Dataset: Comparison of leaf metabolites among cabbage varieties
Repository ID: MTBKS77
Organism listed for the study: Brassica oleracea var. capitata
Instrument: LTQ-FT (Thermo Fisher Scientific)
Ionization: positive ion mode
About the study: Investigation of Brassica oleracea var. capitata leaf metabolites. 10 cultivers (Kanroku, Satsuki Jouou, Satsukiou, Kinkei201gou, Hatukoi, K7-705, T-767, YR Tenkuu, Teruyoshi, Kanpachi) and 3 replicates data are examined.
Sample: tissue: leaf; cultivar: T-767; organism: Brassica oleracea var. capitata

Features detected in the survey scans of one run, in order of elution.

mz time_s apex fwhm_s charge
1123.676 449 1.7e4 14 -
215.849 452 1.2e4 34 -
1101.736 452 7.9e3 18 -
811.917 454 2.7e4 81 -
410.037 454 2.0e4 11 -
539.610 454 1.1e4 20 -
360.150 455 2.8e4 23 -
818.412 455 1.7e4 18 -
224.185 455 1.3e4 18 -
473.071 455 1.1e4 24 -
381.035 457 1.6e4 16 -
198.097 457 1.0e4 28 -
147.076 457 8.7e3 21 -
360.141 457 5.6e3 12 -
1119.653 459 1.1e4 24 -
266.235 459 6.0e3 11 -
379.029 461 7.8e3 40 -
540.611 463 2.5e4 18 3
249.206 463 2.3e4 28 -
294.263 463 9.1e3 20 -
611.214 463 5.9e3 18 -
150.058 466 1.7e4 12 -
391.284 467 1.5e4 122 -
172.133 467 5.3e3 9 -
469.353 469 1.5e4 50 -
410.038 469 1.2e4 26 -
381.035 471 1.4e4 14 -
150.058 471 1.3e4 10 -
359.745 471 1.1e4 37 -
236.183 473 3.1e4 18 -
1147.754 473 1.3e4 20 -
223.569 473 6.5e3 21 -
360.150 477 1.6e4 30 -
539.616 480 1.4e4 26 -
541.280 480 1.1e4 19 -
1102.623 480 9.1e3 38 -
308.000 483 1.3e4 40 -
198.185 483 1.2e4 20 -
324.207 483 9.0e3 22 -
376.022 483 4.3e3 14 -
235.182 485 1.5e4 11 -
236.184 487 3.2e4 24 -
540.611 489 2.4e4 44 -
267.236 489 7.1e3 20 -
198.097 489 6.0e3 16 -
195.087 493 1.6e4 25 -
1101.619 493 1.2e4 54 -
309.997 493 8.3e3 24 -
540.946 497 2.5e4 16 -
551.852 497 1.4e4 58 -
249.206 499 2.7e4 42 -
381.035 499 1.6e4 37 -
1147.751 499 8.9e3 14 -
159.113 501 2.4e4 18 -
224.185 501 1.2e4 42 -
294.264 501 1.0e4 25 -
1102.621 501 8.5e3 42 -
610.296 501 8.5e3 21 -
409.018 503 2.1e4 9 -
210.060 505 3.1e4 25 -
427.017 505 9.3e3 28 -
1119.644 505 6.1e3 30 -
438.980 508 2.7e4 10 -
249.206 508 2.1e4 11 -
641.270 508 9.3e3 26 -
402.087 510 1.7e4 10 -
210.058 512 1.5e4 30 -
329.006 512 1.3e4 12 -
441.066 514 1.3e4 37 -
230.990 514 1.1e4 11 -
143.118 514 1.1e4 49 -
210.062 514 9.8e3 34 -
310.113 514 9.8e3 19 -
378.039 516 2.3e4 345 -
380.036 516 9.6e3 21 -
1123.673 516 7.2e3 17 -
236.184 517 2.7e4 49 -
171.113 517 7.9e3 12 -
438.967 517 7.0e3 21 -
611.264 517 5.9e3 26 -
402.087 519 2.2e4 12 -
308.091 519 1.8e4 16 -
329.006 519 1.7e4 8 -
437.966 519 1.2e4 26 -
379.038 522 3.5e4 40 -
438.980 522 3.1e4 21 -
409.019 524 3.6e4 32 -
249.206 524 1.8e4 14 -
811.878 524 5.4e3 21 -
308.091 526 1.9e4 21 -
906.427 526 1.8e4 34 -
437.960 526 8.4e3 16 -
308.085 526 6.0e3 21 -
540.612 527 3.4e4 79 3
1118.642 527 1.1e4 42 -
324.206 527 9.9e3 24 -
230.990 529 1.1e4 26 -
198.185 529 1.1e4 38 -
308.000 531 1.3e4 7 -
402.087 533 1.7e4 18 -
